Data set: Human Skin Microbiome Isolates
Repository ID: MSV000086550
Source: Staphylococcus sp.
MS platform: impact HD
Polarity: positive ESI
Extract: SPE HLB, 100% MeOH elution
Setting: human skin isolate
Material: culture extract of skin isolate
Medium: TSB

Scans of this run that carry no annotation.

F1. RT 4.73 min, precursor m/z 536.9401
>70%: 263.1273 | 30-70%: 461.1838 / 70.0357 / 264.1312 / 129.0811 / 136.0532 / 226.1403 | 10-30%: 169.1125 / 217.1169 / 120.0561 / 389.1802 / 84.0532 / 535.3286 / 197.1107

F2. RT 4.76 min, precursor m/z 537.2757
>70%: 263.1259 | 30-70%: 461.1844 / 129.0797 | 10-30%: 217.1190 / 169.1138 / 226.1410 / 70.0352 / 197.1116 / 84.0541 / 264.1293 / 181.0762 / 110.0475 / 86.0333 / 479.1945

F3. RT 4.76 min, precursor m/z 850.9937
>70%: 299.2466 | 10-30%: 300.2509 / 437.1984 | <10%: 409.2004 / 441.3018 / 231.1552 / 338.1258 / 644.0125 / 189.0695 / 550.2814 / 438.1992 / 183.1334 / 169.1141 / 86.0690

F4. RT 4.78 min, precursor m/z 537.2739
>70%: 461.1826 | 30-70%: 263.1256 / 129.0794 / 479.1970 | 10-30%: 169.1139 / 84.0541 / 462.1893 / 226.1420 / 136.0555 / 389.1767 / 443.1690 / 120.0581 / 217.1184 / 70.0362

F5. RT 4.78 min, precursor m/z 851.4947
>70%: 299.2470 | 10-30%: 300.2500 / 437.1954 | <10%: 409.1996 / 169.1144 / 183.1322 / 231.1557 / 550.2814 / 441.3023 / 301.2549 / 211.1277 / 86.0687 / 438.2007 / 644.0129

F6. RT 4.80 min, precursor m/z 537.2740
>70%: 461.1838 | 30-70%: 479.1935 | 10-30%: 263.1257 / 462.1884 / 443.1761 / 70.0368 / 129.0820 / 423.1653 | <10%: 217.1169 / 226.1382 / 136.0524 / 480.1955 / 169.1130 / 389.1797

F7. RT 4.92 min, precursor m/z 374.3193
>70%: 255.2176 | 10-30%: 130.9779 / 148.9917 / 256.2211 | <10%: 223.0341 / 167.0027 / 105.0436 / 247.9160 / 136.0528 / 166.0725 / 343.1631 / 157.0693

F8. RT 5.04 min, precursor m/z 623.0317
>70%: 540.0037 / 623.0311 | 30-70%: 477.9852 / 558.0151 | 10-30%: 393.9635 / 475.9893 / 455.9830 / 413.9702 / 331.9437 / 415.9677 / 541.0049 | <10%: 351.9514 / 289.9304 / 457.9792

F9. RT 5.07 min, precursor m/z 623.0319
>70%: 540.0037 / 623.0313 | 30-70%: 477.9849 / 558.0145 | 10-30%: 393.9641 / 475.9893 / 455.9831 / 413.9714 / 415.9664 / 331.9444 | <10%: 541.0070 / 351.9518 / 289.9324 / 457.9788

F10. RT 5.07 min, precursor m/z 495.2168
>70%: 495.2149 | 30-70%: 105.0081 | 10-30%: 439.1490 / 211.0639 / 106.0109 | <10%: 440.1551 / 195.0689 / 478.2115 / 154.9943 / 374.1847 / 475.1995 / 493.2804 / 479.2153 / 373.1758

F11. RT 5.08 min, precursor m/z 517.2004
>70%: 517.1995 | 10-30%: 515.3643 | <10%: 333.0721 / 86.0680 / 246.9650 / 213.0408 / 130.9784 / 475.1990 / 425.1802 / 144.0631 / 84.0537 / 228.9512 / 129.0791 / 181.0777

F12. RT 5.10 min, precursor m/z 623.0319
>70%: 540.0038 / 623.0311 | 30-70%: 477.9853 / 558.0151 | 10-30%: 393.9640 / 475.9897 / 455.9829 / 413.9706 / 415.9665 / 331.9443 / 541.0053 | <10%: 351.9525 / 289.9317 / 457.9787

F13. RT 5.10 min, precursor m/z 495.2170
>70%: 495.2159 | 30-70%: 105.0084 | 10-30%: 211.0621 / 439.1538 / 475.1969 | <10%: 440.1501 / 106.0125 / 373.1755 / 127.0627 / 478.2108 / 155.0629 / 136.0495 / 165.0482 / 129.0796

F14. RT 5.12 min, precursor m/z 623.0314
>70%: 540.0037 / 623.0313 | 30-70%: 477.9851 / 558.0151 | 10-30%: 393.9642 / 475.9892 / 455.9833 / 413.9704 / 331.9445 / 415.9667 | <10%: 351.9515 / 541.0081 / 289.9317 / 457.9785

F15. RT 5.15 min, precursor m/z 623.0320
>70%: 540.0041 / 623.0319 | 30-70%: 477.9853 / 558.0153 | 10-30%: 393.9638 / 475.9898 / 455.9821 / 413.9711 / 415.9662 / 331.9439 / 541.0053 / 351.9511 | <10%: 289.9320 / 457.9786

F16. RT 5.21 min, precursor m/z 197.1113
>70%: 154.0541 | 30-70%: 98.0337 / 70.0358 | 10-30%: 124.0890 / 197.1097 / 169.1138 / 153.0461 | <10%: 112.0002 / 98.9493 / 150.9475 / 126.0562 / 127.0613 / 141.1162 / 180.0816

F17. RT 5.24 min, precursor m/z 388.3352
>70%: 283.2515 / 132.0790 | 10-30%: 284.2549 / 388.3324 | <10%: 114.0675 / 150.0896 / 88.0482 / 133.0826 / 70.0359 / 130.9777 / 84.0527 / 130.0270

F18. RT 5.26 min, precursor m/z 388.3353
>70%: 283.2516 / 132.0794 | 10-30%: 284.2540 / 388.3353 / 114.0672 / 225.0252 | <10%: 133.0833 / 150.0921 / 88.0496 / 70.0357 / 148.9890 / 130.0270 / 147.0544 / 115.0690

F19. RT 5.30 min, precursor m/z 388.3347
>70%: 225.0279 / 283.2500 | 30-70%: 299.0510 / 132.0788 | 10-30%: 207.0163 / 223.0494 / 284.2533 / 167.0376 / 226.0274 / 227.0262 / 301.0478 / 388.3315 | <10%: 281.0406 / 133.0797

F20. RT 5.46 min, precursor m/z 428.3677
>70%: 309.2683 | 10-30%: 310.2708 | <10%: 428.3671 / 324.3188 / 135.0940 / 95.0610 / 109.0774 / 311.2781

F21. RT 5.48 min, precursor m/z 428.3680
>70%: 309.2682 | 30-70%: 310.2714 | <10%: 428.3657 / 311.2761 / 121.0738 / 83.0568 / 84.0550 / 324.3166

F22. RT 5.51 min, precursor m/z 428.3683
>70%: 309.2682 | 10-30%: 310.2718 | <10%: 428.3681 / 311.2775 / 109.0756 / 95.0592 / 81.0422 / 84.0529 / 247.2282 / 107.0587

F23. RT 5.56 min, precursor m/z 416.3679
>70%: 297.2674 | 10-30%: 298.2708 / 283.2509 | <10%: 284.2549 / 416.3676 / 299.2733

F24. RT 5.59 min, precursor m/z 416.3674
>70%: 283.2513 / 297.2690 | 10-30%: 284.2543 / 298.2716 / 416.3684 | <10%: 95.0585 / 228.9653 / 285.2570 / 299.2669

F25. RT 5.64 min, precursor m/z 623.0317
>70%: 540.0042 / 623.0309 | 30-70%: 477.9852 | 10-30%: 558.0153 / 393.9635 / 475.9899 / 455.9820 / 413.9708 / 331.9447 / 415.9656 / 351.9508 | <10%: 541.0076 / 289.9326 / 457.9785

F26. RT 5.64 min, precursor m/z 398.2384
>70%: 398.2374 | 10-30%: 283.2557 | <10%: 396.1587 / 95.0594

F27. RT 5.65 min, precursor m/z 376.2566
>70%: 145.0800 / 159.0967 | 30-70%: 119.0612 / 376.2549 | 10-30%: 86.0331 / 185.1145 / 117.0456 / 131.0629 / 160.1023 | <10%: 157.0801 / 146.0832 / 171.0972 / 249.1531 / 186.1163

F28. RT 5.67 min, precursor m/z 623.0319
>70%: 540.0043 / 623.0313 | 30-70%: 477.9855 / 558.0151 | 10-30%: 393.9633 / 475.9897 / 455.9831 / 413.9704 / 331.9449 / 415.9677 | <10%: 351.9508 / 541.0073 / 289.9314 / 457.9791

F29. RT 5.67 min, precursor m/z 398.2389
>70%: 398.2371 | <10%: 283.2486 / 136.0556 / 110.0450

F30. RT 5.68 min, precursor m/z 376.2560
>70%: 145.0800 | 30-70%: 119.0617 / 159.0963 | 10-30%: 117.0457 / 131.0629 / 86.0327 / 146.0833 | <10%: 160.1007 / 185.1151 / 120.0652 / 376.2558 / 118.0481 / 171.0984 / 143.0642

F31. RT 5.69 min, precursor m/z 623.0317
>70%: 540.0040 / 623.0311 | 30-70%: 477.9853 / 558.0140 | 10-30%: 393.9642 / 475.9902 / 455.9822 / 413.9708 / 331.9442 / 415.9665 / 541.0060 | <10%: 620.4410 / 351.9524 / 289.9326

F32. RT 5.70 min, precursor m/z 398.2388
>70%: 398.2382 | <10%: 396.2227 / 72.0515 / 148.9878 / 123.0170 / 283.2492

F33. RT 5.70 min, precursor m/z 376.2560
>70%: 145.0798 | 30-70%: 119.0616 / 159.0969 | 10-30%: 117.0457 / 146.0834 / 86.0331 / 131.0630 | <10%: 160.1009 / 120.0659 / 376.2544 / 157.0808 / 143.0638 / 130.0552 / 185.1136

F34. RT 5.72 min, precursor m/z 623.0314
>70%: 540.0034 / 623.0310 | 30-70%: 477.9852 | 10-30%: 558.0148 / 475.9901 / 393.9643 / 455.9832 / 413.9717 / 415.9671 / 331.9445 | <10%: 541.0056 / 351.9512 / 289.9323 / 619.4371

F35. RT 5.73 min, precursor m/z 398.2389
>70%: 398.2393 | <10%: 396.2146 / 283.2485 / 110.0460 / 301.0983 / 127.0675 / 131.0640

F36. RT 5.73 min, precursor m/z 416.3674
>70%: 311.2849 / 132.0791 | 10-30%: 312.2872 / 416.3667 / 114.0666 | <10%: 150.0926 / 133.0832 / 88.0499 / 297.2693 / 313.2952 / 70.0362 / 283.2522

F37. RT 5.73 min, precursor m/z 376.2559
>70%: 119.0617 / 145.0799 | 30-70%: 159.0959 / 117.0458 | 10-30%: 146.0833 / 131.0634 / 86.0321 / 120.0644 | <10%: 185.1127 / 160.0985 / 91.0267 / 133.0777 / 110.0468 / 157.0777

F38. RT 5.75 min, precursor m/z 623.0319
>70%: 540.0040 / 623.0314 | 30-70%: 477.9849 / 558.0142 | 10-30%: 475.9897 / 393.9641 / 455.9829 / 413.9706 / 331.9445 / 415.9658 | <10%: 351.9511 / 541.0060 / 289.9324 / 457.9763

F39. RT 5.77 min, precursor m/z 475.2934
>70%: 251.0334 / 307.0982 | 30-70%: 363.1638 | 10-30%: 308.1023 / 364.1676 / 252.0375 | <10%: 269.0438 / 325.1076 / 147.0936 / 174.9948 / 419.2308 / 309.1037

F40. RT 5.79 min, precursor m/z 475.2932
>70%: 251.0322 / 307.0984 | 30-70%: 363.1642 | 10-30%: 308.1028 / 252.0357 / 364.1651 | <10%: 419.2245 / 309.1080 / 325.1109 / 269.0435 / 365.1679 / 174.9947 / 473.3249

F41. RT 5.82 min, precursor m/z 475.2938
>70%: 251.0332 / 307.0984 | 30-70%: 363.1635 | 10-30%: 308.1020 / 364.1675 / 252.0353 | <10%: 174.9958 / 147.0956 / 419.2269 / 473.3331 / 325.1083 / 269.0491

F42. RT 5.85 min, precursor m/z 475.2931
>70%: 251.0331 / 307.0987 | 30-70%: 363.1628 | 10-30%: 252.0354 / 364.1665 / 308.1050 | <10%: 419.2317 / 473.3340 / 420.2307 / 325.1134 / 365.1737

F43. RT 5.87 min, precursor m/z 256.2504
>70%: 256.2501 | 10-30%: 102.0655 | <10%: 88.0492 / 116.0830 / 155.0405

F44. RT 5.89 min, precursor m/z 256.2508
>70%: 256.2504 | 10-30%: 116.0826 / 102.0648 | <10%: 88.0483 / 97.0772 / 195.0940

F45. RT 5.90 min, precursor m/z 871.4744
>70%: 299.2479 / 573.2204 | 30-70%: 274.9573 | 10-30%: 871.4735 / 574.2254 / 300.2527 | <10%: 256.9424 / 555.2049 / 575.2239 / 348.9970 / 194.9829 / 493.2498 / 275.9565 / 176.9730

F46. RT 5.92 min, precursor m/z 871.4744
>70%: 299.2466 / 573.2180 / 274.9573 | 10-30%: 871.4750 / 300.2515 / 574.2231 | <10%: 256.9459 / 348.9966 / 555.2075 / 275.9592 / 575.2212 / 401.2030 / 493.2513 / 194.9839

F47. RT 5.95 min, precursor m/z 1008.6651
>70%: 685.4498 / 1008.6633 | 30-70%: 686.4535 / 441.2670 / 227.1613 / 568.3953 / 455.3051 | 10-30%: 328.1767 / 324.2073 / 437.2967 / 667.4537 / 554.3510 / 342.2143 / 245.1715

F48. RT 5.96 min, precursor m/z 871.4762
>70%: 299.2477 / 573.2189 | 30-70%: 274.9563 | 10-30%: 300.2513 / 574.2228 / 871.4805 | <10%: 256.9450 / 555.2102 / 194.9850 / 275.9614 / 301.2554 / 575.2262 / 493.2531 / 739.4584

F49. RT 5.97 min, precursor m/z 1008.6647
>70%: 685.4509 / 1008.6679 | 30-70%: 441.2666 / 324.2063 / 455.3042 / 686.4511 | 10-30%: 568.3896 / 437.2969 / 667.4550 / 328.1761 / 227.1611 / 199.1620 / 554.3537 / 245.1720

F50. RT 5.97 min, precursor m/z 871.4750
>70%: 299.2472 / 573.2180 / 274.9563 | 10-30%: 871.4738 / 300.2498 / 574.2245 | <10%: 256.9462 / 555.2068 / 575.2242 / 194.9860 / 176.9708 / 275.9608 / 493.2538 / 349.0023

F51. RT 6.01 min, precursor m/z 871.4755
>70%: 299.2467 / 573.2180 | 30-70%: 274.9571 | 10-30%: 871.4755 / 574.2204 / 300.2507 | <10%: 256.9439 / 555.2067 / 575.2223 / 348.9926 / 493.2511 / 401.2003 / 194.9866 / 739.4427

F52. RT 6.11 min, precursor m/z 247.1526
>70%: 124.0632 | 10-30%: 148.0663 / 120.0566 / 154.0514 / 165.0925 | <10%: 125.0696 / 98.0339 / 217.1216

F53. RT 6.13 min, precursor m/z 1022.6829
>70%: 685.4508 / 1022.6811 | 30-70%: 441.2661 / 338.2238 / 686.4547 / 227.1597 / 469.3236 / 582.4104 | 10-30%: 328.1778 / 451.3117 / 356.2350 / 554.3505 / 229.1033 / 342.1938

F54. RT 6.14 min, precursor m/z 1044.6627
>70%: 1044.6636 | <10%: 173.0027 / 443.0898 / 299.0408 / 281.0297 / 317.0470 / 707.4301 / 739.4436 / 127.0171 / 800.4764

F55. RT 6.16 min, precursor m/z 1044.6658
>70%: 1044.6624 | <10%: 443.0877 / 299.0402 / 707.4359 / 182.9863 / 931.5626 / 154.9913 / 127.0163 / 800.4816 / 173.0039 / 317.0509

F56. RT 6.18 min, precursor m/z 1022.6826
>70%: 685.4501 | 30-70%: 441.2651 / 1022.6822 / 338.2234 / 686.4519 / 227.1596 / 328.1760 | 10-30%: 582.4109 / 469.3234 / 229.1032 / 451.3128 / 554.3506 / 86.0675 / 356.2358

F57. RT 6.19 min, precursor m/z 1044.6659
>70%: 1044.6661 | <10%: 173.0021 / 299.0423 / 317.0564 / 127.0183 / 182.9875 / 443.0863 / 739.4614 / 740.4542 / 407.0616 / 725.5225 / 1041.6078

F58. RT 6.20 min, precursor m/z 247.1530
>70%: 124.0639 | 10-30%: 120.0562 / 148.0650 / 165.0929 / 125.0664 / 154.0524 | <10%: 98.0317 / 70.0345 / 189.0958

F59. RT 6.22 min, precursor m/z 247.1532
>70%: 124.0633 | 10-30%: 148.0646 / 125.0660 / 107.0360 / 120.0588 / 154.0521 | <10%: 165.0950 / 98.0341 / 83.0340 / 189.0952

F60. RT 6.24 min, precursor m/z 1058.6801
>70%: 1058.6804 | <10%: 707.4310 / 915.4464 / 945.5972

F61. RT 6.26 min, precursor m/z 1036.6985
>70%: 685.4516 / 1036.6974 | 30-70%: 441.2660 / 686.4543 / 483.3406 | 10-30%: 596.4266 / 352.2400 / 227.1606 / 328.1777 / 465.3294 / 695.4975 / 370.2520 / 342.1934 / 578.4150

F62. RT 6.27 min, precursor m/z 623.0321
>70%: 540.0043 / 623.0311 | 30-70%: 477.9852 / 558.0148 | 10-30%: 393.9635 / 455.9814 / 475.9889 / 415.9680 / 413.9703 / 331.9446 / 541.0062 | <10%: 351.9519 / 289.9328 / 395.9610

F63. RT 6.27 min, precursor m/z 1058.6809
>70%: 1058.6802 | <10%: 707.4250

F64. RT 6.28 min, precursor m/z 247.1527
>70%: 124.0634 | 10-30%: 148.0655 / 107.0353 / 120.0577 / 165.0939 | <10%: 154.0560 / 83.0323 / 98.0327 / 85.0129 / 131.0271 / 125.0664

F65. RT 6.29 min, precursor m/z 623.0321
>70%: 540.0040 / 623.0311 | 30-70%: 477.9851 / 558.0153 | 10-30%: 393.9642 / 475.9904 / 455.9827 / 413.9717 / 331.9448 / 415.9651 | <10%: 351.9532 / 541.0059 / 289.9307 / 457.9789

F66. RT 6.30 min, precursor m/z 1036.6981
>70%: 685.4507 | 30-70%: 1036.6974 / 441.2655 / 483.3397 / 686.4551 | 10-30%: 596.4264 / 227.1599 / 352.2391 / 465.3279 / 328.1772 / 370.2502 / 554.3528 / 578.4125 / 1018.6867

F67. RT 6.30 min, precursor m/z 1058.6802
>70%: 1058.6812 | <10%: 739.4524 / 893.4586 / 945.5920 / 814.4875 / 707.4182 / 915.4485

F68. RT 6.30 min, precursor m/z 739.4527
>70%: 739.4498 / 198.9567 | 10-30%: 216.9690 / 194.9866 | <10%: 287.1858 / 476.2427 / 497.2192 / 423.1855 / 475.2365 / 737.5039 / 644.0147 / 565.5288 / 736.4896 / 181.9748

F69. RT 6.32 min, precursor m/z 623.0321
>70%: 540.0040 / 623.0325 | 30-70%: 477.9854 / 558.0154 | 10-30%: 475.9890 / 393.9629 / 455.9833 / 415.9671 / 413.9711 / 331.9449 | <10%: 351.9521 / 541.0048 / 289.9315 / 457.9784

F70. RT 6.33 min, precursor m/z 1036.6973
>70%: 685.4498 / 1036.6986 | 30-70%: 441.2649 / 686.4506 / 465.3284 / 483.3371 | 10-30%: 227.1610 / 352.2418 / 328.1762 / 370.2494 / 596.4342 / 923.6180 / 245.1710 / 554.3510

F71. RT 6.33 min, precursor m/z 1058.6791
>70%: 1058.6788 | <10%: 739.4618 / 299.2502 / 523.4677 / 915.4391

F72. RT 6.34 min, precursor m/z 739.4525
>70%: 739.4512 / 198.9574 | 10-30%: 381.2899 / 475.2388 | <10%: 382.2894 / 194.9855 / 497.2250 / 736.4933 / 216.9676 / 287.1824 / 401.1974 / 565.5131 / 423.1870 / 524.4702

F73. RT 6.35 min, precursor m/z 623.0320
>70%: 540.0037 / 623.0313 | 30-70%: 477.9850 / 558.0147 | 10-30%: 393.9635 / 475.9901 / 455.9816 / 415.9654 / 413.9718 / 331.9441 / 541.0063 | <10%: 351.9508 / 289.9310 / 125.9686

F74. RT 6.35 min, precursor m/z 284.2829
>70%: 284.2826 | 10-30%: 88.0489 | <10%: 102.0648 / 116.0814 / 72.0516 / 83.0568 / 135.0969 / 95.0580 / 125.0724

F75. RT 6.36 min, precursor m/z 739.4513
>70%: 739.4516 / 198.9572 | 30-70%: 381.2890 | 10-30%: 497.2187 / 382.2914 | <10%: 194.9847 / 287.1819 / 475.2345 / 199.9624 / 423.1833 / 216.9698 / 737.4924 / 565.5167 / 585.4775

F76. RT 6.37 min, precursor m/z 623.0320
>70%: 540.0040 / 623.0317 | 30-70%: 477.9852 / 558.0156 | 10-30%: 475.9897 / 393.9644 / 455.9828 / 413.9717 / 415.9663 / 331.9447 | <10%: 351.9505 / 541.0070 / 289.9316 / 457.9771

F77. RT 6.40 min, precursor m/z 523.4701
>70%: 523.4685 | 30-70%: 95.0596 | 10-30%: 123.0932 / 109.0758 / 137.1101 / 85.0737 / 520.2620 / 207.1936 / 81.0415 / 71.0566 | <10%: 151.1281 / 521.3015 / 521.3348 / 83.0582

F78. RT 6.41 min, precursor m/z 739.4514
>70%: 739.4510 / 198.9568 | 10-30%: 216.9697 | <10%: 475.2379 / 381.2896 / 497.2166 / 736.4822 / 287.1837 / 423.1804 / 644.0108 / 563.5033 / 476.2452 / 382.2907 / 194.9844

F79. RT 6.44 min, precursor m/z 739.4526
>70%: 739.4507 / 198.9569 | 10-30%: 497.2206 | <10%: 216.9696 / 475.2398 / 287.1834 / 176.9729 / 194.9855 / 565.5217 / 736.4924 / 423.1843 / 476.2443 / 737.4980 / 566.5240

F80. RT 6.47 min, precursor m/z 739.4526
>70%: 739.4524 / 198.9574 | 10-30%: 475.2406 / 216.9709 | <10%: 423.1842 / 287.1824 / 497.2205 / 194.9883 / 737.4872 / 736.5057 / 551.5093 / 665.4180 / 199.9616 / 176.9758

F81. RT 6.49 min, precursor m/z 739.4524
>70%: 198.9570 / 739.4527 | 10-30%: 475.2442 / 216.9691 | <10%: 497.2222 / 287.1857 / 194.9852 / 737.4910 / 565.5186 / 199.9603 / 736.4832 / 498.2276 / 551.5052 / 299.2478

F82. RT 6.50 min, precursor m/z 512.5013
>70%: 256.2506 | 30-70%: 283.2515 / 512.4991 | 10-30%: 284.2555 / 257.2540 | <10%: 184.8716 / 274.2627 / 509.2538 / 311.2817 / 228.2194

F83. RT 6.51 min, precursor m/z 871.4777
>70%: 573.2185 / 299.2473 | 30-70%: 274.9572 | 10-30%: 871.4745 / 300.2508 / 574.2207 / 256.9450 | <10%: 555.2033 / 348.9982 / 401.2029 / 575.2259 / 275.9593 / 194.9856 / 475.2382

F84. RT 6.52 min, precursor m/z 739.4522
>70%: 739.4517 / 198.9575 | 10-30%: 216.9698 / 194.9865 / 475.2390 | <10%: 287.1829 / 497.2193 / 736.4880 / 737.4954 / 565.5121 / 737.4181 / 181.9793 / 476.2337 / 563.5027

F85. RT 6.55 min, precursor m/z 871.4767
>70%: 573.2197 / 299.2477 / 274.9570 | 10-30%: 574.2231 / 871.4727 / 300.2503 / 256.9467 | <10%: 555.2053 / 301.2528 / 493.2474 / 348.9970 / 575.2244 / 739.4388 / 194.9842

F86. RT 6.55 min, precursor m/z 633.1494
>70%: 633.1477 | <10%: 357.0594 / 356.0613 / 631.4553 / 301.0456 / 194.9868 / 167.0429 / 240.9529 / 439.3747

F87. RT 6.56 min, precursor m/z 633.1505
>70%: 633.1497 | <10%: 357.0573 / 356.0599 / 355.0562 / 361.0162 / 631.4536 / 284.9921 / 631.3547 / 358.0595 / 225.0290 / 299.0457 / 224.0460 / 301.0515 / 123.0173

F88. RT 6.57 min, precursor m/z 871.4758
>70%: 573.2194 / 299.2482 | 30-70%: 274.9577 | 10-30%: 871.4695 / 574.2217 / 300.2496 | <10%: 256.9469 / 348.9987 / 555.2045 / 739.4498 / 194.9853 / 493.2509 / 575.2218 / 401.1946

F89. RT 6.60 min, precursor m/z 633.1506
>70%: 633.1501 | <10%: 357.0522 / 631.4662 / 194.9879 / 329.2313 / 225.0463 / 301.0488 / 223.0482 / 299.0501 / 300.0484 / 356.0580 / 287.0022 / 268.9869 / 358.0510

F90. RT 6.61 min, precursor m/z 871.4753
>70%: 573.2197 / 299.2472 | 30-70%: 274.9577 | 10-30%: 871.4720 / 300.2488 / 574.2224 / 256.9450 | <10%: 555.2100 / 575.2249 / 401.2011 / 739.4563 / 194.9839 / 348.9943 / 556.2111

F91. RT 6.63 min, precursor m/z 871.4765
>70%: 573.2192 / 299.2479 / 274.9578 | 10-30%: 300.2512 / 574.2224 / 871.4762 / 555.2104 | <10%: 575.2261 / 256.9457 / 348.9989 / 401.1994 / 493.2495 / 739.4554 / 194.9833
